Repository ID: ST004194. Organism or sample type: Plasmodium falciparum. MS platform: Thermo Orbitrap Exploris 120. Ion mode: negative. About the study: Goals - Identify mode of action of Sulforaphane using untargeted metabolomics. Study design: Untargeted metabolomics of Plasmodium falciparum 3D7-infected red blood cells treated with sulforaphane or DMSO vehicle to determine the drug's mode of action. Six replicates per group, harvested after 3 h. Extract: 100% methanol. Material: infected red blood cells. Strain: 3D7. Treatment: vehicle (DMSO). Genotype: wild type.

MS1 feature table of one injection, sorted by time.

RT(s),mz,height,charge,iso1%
680,498.135,8.5e4,-,-
680,300.049,8.3e4,-,-
680,220.147,7.8e4,-,-
680,664.153,7.7e4,-,-
680,130.957,7.5e4,-,-
680,319.241,7.3e4,-,-
680,452.135,7.1e4,-,-
681,277.051,5.0e5,-,-
681,174.041,4.1e5,-,-
681,422.215,4.0e5,-,-
681,487.100,3.2e5,-,-
681,650.139,2.8e5,1,55
681,236.105,2.7e5,-,-
681,417.180,1.4e5,-,-
681,370.235,1.3e5,-,-
681,204.071,9.9e4,-,-
681,424.237,9.5e4,-,-
681,367.065,8.9e4,-,-
681,199.134,8.8e4,-,-
681,656.136,8.7e4,-,-
681,285.134,8.1e4,-,-
681,219.051,7.9e4,-,-
681,491.091,7.9e4,-,-
681,956.693,7.5e4,-,-
681,612.124,6.9e4,-,-
681,308.081,6.2e4,-,-
682,423.208,6.1e5,1,23
682,204.004,5.4e5,-,-
682,354.072,2.4e5,-,-
682,273.073,2.4e5,-,-
682,334.033,2.0e5,-,-
682,375.081,1.7e5,-,-
682,468.128,1.2e5,-,-
682,166.023,1.1e5,-,-
682,198.077,1.1e5,-,-
682,623.343,9.8e4,-,-
682,488.163,9.6e4,-,-
682,146.053,8.1e4,-,-
682,326.076,6.4e4,-,-
683,435.227,4.6e5,1,25
683,305.216,4.3e5,-,-
683,340.041,3.4e5,-,-
683,215.038,3.4e5,-,-
683,212.963,3.2e5,-,-
683,288.084,2.1e5,-,-
683,222.968,2.0e5,-,-
683,427.026,1.9e5,-,-
683,188.068,1.8e5,-,-
683,210.932,1.6e5,-,-
683,358.037,1.6e5,-,-
683,276.057,1.5e5,-,-
683,849.512,1.3e5,-,-
683,201.077,1.3e5,-,-
683,326.961,1.2e5,-,-
683,659.114,1.2e5,-,-
683,411.091,1.1e5,-,-
683,227.093,9.8e4,-,-
683,112.999,8.9e4,-,-
683,314.097,8.6e4,-,-
683,79.609,7.9e4,-,-
683,243.088,7.4e4,-,-
683,279.180,7.2e4,-,-
684,597.387,6.3e5,-,-
684,248.984,5.6e5,-,-
684,193.065,4.0e5,-,-
684,173.082,2.9e5,-,-
684,239.077,2.0e5,-,-
684,203.056,1.9e5,-,-
684,248.023,1.8e5,-,-
684,219.034,1.7e5,-,-
684,139.007,1.3e5,-,-
684,246.978,1.2e5,-,-
684,229.012,1.2e5,-,-
684,612.406,1.0e5,-,-
684,305.064,9.9e4,-,-
684,379.083,8.1e4,-,-
684,264.058,6.8e4,-,-
684,286.912,6.6e4,-,-
684,147.066,6.5e4,-,-
685,220.971,4.8e5,-,-
685,246.058,4.4e5,-,-
685,208.935,3.5e5,-,-
685,478.090,2.5e5,-,-
685,351.069,2.5e5,-,-
685,79.498,2.3e5,-,-
685,170.082,1.8e5,-,-
685,470.083,1.7e5,-,-
685,313.081,1.7e5,-,-
685,365.002,1.3e5,-,-
685,319.007,1.2e5,-,-
685,175.061,1.2e5,-,-
685,506.047,1.1e5,-,-
685,440.082,1.1e5,-,-
685,382.094,1.1e5,-,-
685,269.089,9.8e4,-,-
685,201.017,8.7e4,-,-
685,202.960,7.9e4,-,-
685,144.030,7.1e4,-,-
685,405.227,6.5e4,-,-
686,79.387,2.8e5,-,-
686,170.997,2.7e5,-,-
686,181.038,1.5e5,-,-
686,272.063,1.3e5,-,-
686,307.061,1.2e5,-,-
686,458.092,1.2e5,-,-
686,185.118,1.1e5,-,-
686,159.030,1.0e5,-,-
686,217.023,1.0e5,-,-
686,557.248,9.5e4,-,-
686,199.061,8.2e4,-,-
686,207.051,7.8e4,-,-
686,373.044,7.7e4,-,-
686,303.049,7.6e4,-,-
686,969.706,6.5e4,-,-
687,495.042,4.3e5,-,-
687,325.125,4.2e5,-,-
687,377.086,3.2e5,-,-
687,415.112,2.4e5,-,-
687,290.044,2.4e5,-,-
687,94.925,2.3e5,-,-
687,127.051,2.3e5,-,-
687,317.076,1.9e5,-,-
687,164.035,1.4e5,-,-
687,328.169,1.4e5,-,-
687,196.065,1.3e5,-,-
687,332.153,1.1e5,-,-
687,149.046,8.8e4,-,-
687,376.969,8.7e4,-,-
687,302.533,8.6e4,-,-
687,301.065,8.4e4,-,-
687,241.181,7.4e4,-,-
687,543.233,7.2e4,-,-
687,215.056,6.8e4,-,-
687,215.040,3.3e5,-,-
687,611.403,2.3e5,-,-
687,142.051,1.9e5,-,-
687,159.066,1.8e5,-,-
687,228.965,1.7e5,-,-
687,102.020,1.5e5,-,-
687,326.026,1.3e5,-,-
687,327.181,1.1e5,-,-
687,718.480,1.0e5,-,-
687,230.962,8.5e4,-,-
687,197.118,6.2e4,-,-
688,194.906,5.4e5,-,-
688,198.808,5.0e5,-,-
688,304.044,4.1e5,-,-
688,196.811,3.9e5,-,-
688,132.900,3.6e5,-,-
688,179.842,3.1e5,-,-
688,238.108,3.0e5,-,-
688,137.892,2.4e5,-,-
688,105.019,2.3e5,-,-
688,203.020,2.2e5,-,-
688,197.814,2.1e5,-,-
688,248.054,1.7e5,-,-
688,96.972,1.3e5,-,-
688,713.515,1.1e5,-,-
688,272.883,1.1e5,-,-
688,318.980,7.6e4,-,-
689,487.329,2.8e5,-,-
689,145.051,2.8e5,-,-
689,71.014,2.8e5,-,-
689,598.391,2.6e5,1,18
689,157.051,2.4e5,-,-
689,177.040,2.4e5,-,-
689,304.061,2.2e5,-,-
689,380.987,1.9e5,-,-
689,99.009,1.4e5,-,-
689,373.225,1.4e5,-,-
689,197.093,1.4e5,-,-
689,233.067,1.0e5,-,-
689,162.982,9.4e4,-,-
689,205.018,8.8e4,-,-
689,270.216,8.2e4,-,-
689,485.279,7.2e4,-,-
690,187.098,4.7e5,-,-
690,119.035,3.9e5,-,-
690,131.035,2.9e5,-,-
690,647.380,2.3e5,-,-
690,380.014,1.5e5,-,-
690,628.056,1.3e5,-,-
690,98.974,1.0e5,-,-
690,503.301,9.1e4,-,-
690,433.052,8.6e4,-,-
690,188.072,7.0e4,-,-
691,87.009,5.9e5,-,-
691,178.051,3.9e5,-,-
691,134.866,3.5e5,-,-
691,217.083,3.0e5,-,-
691,92.928,2.5e5,-,-
691,401.006,1.7e5,-,-
691,372.115,1.4e5,-,-
691,122.025,1.2e5,-,-
691,174.828,1.0e5,-,-
691,149.009,9.8e4,-,-
691,307.166,9.6e4,-,-
691,382.984,8.1e4,-,-
691,212.093,6.6e4,-,-
692,170.833,4.2e5,-,-
692,114.020,1.8e5,-,-
692,247.039,1.7e5,-,-
692,955.689,1.1e5,-,-
692,133.027,9.2e4,-,-
692,215.129,8.3e4,-,-
692,300.069,8.0e4,-,-
692,132.037,7.9e4,-,-
692,474.147,7.8e4,-,-
692,423.217,6.3e4,-,-
693,810.535,3.7e5,1,67
693,132.027,3.6e5,-,-
693,189.989,3.6e5,-,-
693,132.033,3.5e5,-,-
693,487.282,3.3e5,-,-
693,115.004,3.2e5,-,-
693,215.026,3.0e5,-,-
693,187.061,1.9e5,-,-
693,457.248,1.7e5,-,-
693,312.094,1.4e5,-,-
693,132.035,1.4e5,-,-
693,96.968,1.3e5,-,-
693,185.082,1.3e5,-,-
693,382.011,1.3e5,-,-
693,201.113,1.3e5,-,-
693,328.059,1.3e5,-,-
693,323.059,1.2e5,-,-
693,215.042,1.1e5,-,-
693,299.259,9.7e4,-,-
693,213.077,9.6e4,-,-
693,103.040,9.5e4,-,-
693,339.179,9.1e4,-,-
693,489.280,9.1e4,-,-
693,72.993,9.0e4,-,-
693,343.118,9.0e4,-,-
693,110.025,8.7e4,-,-
693,390.071,8.3e4,-,-
693,300.081,8.2e4,-,-
693,221.067,7.9e4,-,-
693,203.093,7.6e4,-,-
693,229.144,7.5e4,-,-
693,133.051,6.9e4,-,-
694,161.046,4.1e5,-,-
694,419.116,2.5e5,-,-
694,113.024,2.3e5,-,-
694,116.035,2.2e5,-,-
694,172.830,2.2e5,-,-
694,88.004,2.0e5,-,-
694,471.263,1.4e5,-,-
694,585.074,1.4e5,-,-
694,416.058,1.3e5,-,-
694,477.075,1.3e5,-,-
694,273.029,1.1e5,-,-
694,199.098,1.0e5,-,-
694,215.092,9.7e4,-,-
694,332.153,6.9e4,-,-
695,287.050,4.9e5,-,-
695,191.020,4.5e5,-,-
695,339.015,4.2e5,-,-
695,168.836,2.6e5,-,-
695,274.104,2.1e5,-,-
695,191.986,1.3e5,-,-
695,478.048,1.3e5,-,-
695,158.082,8.9e4,-,-
695,309.032,8.5e4,-,-
695,609.086,8.4e4,-,-
695,223.109,6.5e4,-,-
696,177.845,7.0e5,-,-
696,196.811,6.7e5,-,-
696,132.900,6.4e5,-,-
696,584.367,6.3e5,1,30
696,179.842,5.7e5,-,-
696,75.009,4.4e5,-,-
696,484.188,4.3e5,1,19
696,171.832,4.3e5,-,-
696,158.847,3.5e5,-,-
696,137.892,3.2e5,-,-
696,203.799,3.1e5,-,-
696,143.035,2.7e5,-,-
696,189.040,2.6e5,-,-
696,166.833,1.9e5,-,-
696,337.000,1.4e5,-,-
696,278.981,1.3e5,-,-
696,211.971,1.2e5,-,-
696,82.954,1.1e5,-,-
696,155.866,1.1e5,-,-
696,186.041,9.5e4,-,-
696,181.018,8.8e4,-,-
696,521.068,7.8e4,-,-
696,183.103,7.0e4,-,-
696,518.272,6.5e4,-,-
696,226.108,6.3e4,-,-
696,100.040,6.3e4,-,-
697,257.819,6.0e5,-,-
697,255.822,4.4e5,-,-
697,214.036,2.9e5,-,-
697,173.829,1.8e5,-,-
697,132.034,1.6e5,-,-
697,318.997,1.5e5,-,-
697,144.067,1.4e5,-,-
697,311.296,1.0e5,-,-
697,174.829,9.8e4,-,-
697,548.124,8.0e4,-,-
697,321.130,7.6e4,-,-
697,320.994,7.6e4,-,-
697,126.056,6.8e4,-,-
697,297.243,6.2e5,1,22
697,221.082,1.5e5,-,-
697,85.029,1.0e5,-,-
697,502.059,9.9e4,-,-
697,227.165,7.7e4,-,-
697,287.078,6.9e4,-,-
697,318.979,6.8e4,-,-
698,258.038,2.3e5,-,-
698,311.223,9.1e4,-,-
698,316.981,8.7e4,-,-
698,546.109,6.7e4,-,-
698,414.042,6.4e4,-,-
698,270.252,6.3e4,-,-
699,202.036,2.0e5,-,-
699,535.290,1.6e5,-,-
699,404.999,1.5e5,-,-
699,505.166,1.4e5,-,-
699,184.061,1.3e5,-,-
699,255.072,1.2e5,-,-
699,541.143,9.6e4,-,-
699,95.025,8.8e4,-,-
699,93.020,7.9e4,-,-
699,634.126,6.3e4,-,-
700,487.336,1.0e5,-,-
700,357.141,8.2e4,-,-
701,587.231,3.7e5,1,30
701,303.233,2.3e5,-,-
701,189.005,1.2e5,-,-
701,287.042,1.1e5,-,-
701,286.066,1.1e5,-,-
701,329.249,7.9e4,-,-
701,169.087,6.6e4,-,-
702,241.089,1.6e5,-,-
702,369.022,1.3e5,-,-
702,384.102,1.2e5,-,-
702,599.112,7.5e4,-,-
702,154.012,7.0e4,-,-
703,102.056,4.9e5,-,-
703,214.049,3.3e5,-,-
703,271.228,1.4e5,-,-
703,418.132,1.2e5,-,-
703,277.217,7.6e4,-,-
704,311.109,2.2e5,1,19
704,168.991,1.7e5,-,-
704,516.169,1.5e5,-,-
704,305.249,1.1e5,-,-
704,229.089,1.1e5,-,-
704,299.202,9.3e4,-,-
704,96.977,8.7e4,-,-
704,405.100,6.9e4,-,-
705,307.115,2.7e5,-,-
705,113.036,2.6e5,-,-
705,383.118,1.5e5,-,-
705,114.056,9.3e4,-,-
705,440.114,8.1e4,-,-
706,166.054,6.9e5,-,-
706,185.093,2.7e5,-,-
706,189.052,1.8e5,-,-
706,285.082,1.8e5,-,-
706,153.028,1.3e5,-,-
706,334.126,1.3e5,-,-
706,290.099,1.2e5,-,-
706,481.155,1.0e5,-,-
706,617.356,8.9e4,-,-
706,283.256,8.1e4,-,-
706,448.230,7.2e4,-,-
706,370.061,7.0e4,-,-
706,391.285,6.8e4,-,-
707,681.420,5.7e5,1,39
707,251.065,4.0e5,-,-
707,308.061,2.1e5,-,-
707,583.383,2.0e5,-,-
707,907.588,1.7e5,1,56
707,230.080,1.2e5,-,-
707,809.551,9.9e4,-,-
707,193.021,9.8e4,-,-
707,305.011,8.2e4,-,-
707,632.173,7.0e4,-,-
707,441.124,6.5e4,-,-
707,258.992,6.5e4,-,-
708,392.084,1.4e5,-,-
708,548.312,1.4e5,1,39
708,294.047,1.2e5,-,-
708,291.057,1.2e5,-,-
708,213.186,7.2e4,-,-
709,729.521,6.1e5,1,42
709,171.041,4.8e5,1,9
709,211.034,2.0e5,-,-
709,260.089,1.3e5,-,-
709,409.087,1.1e5,-,-
709,591.343,7.7e4,-,-
709,584.386,6.7e4,-,-
710,129.019,6.8e5,1,7
710,743.537,3.9e5,1,52
710,73.029,2.5e5,-,-
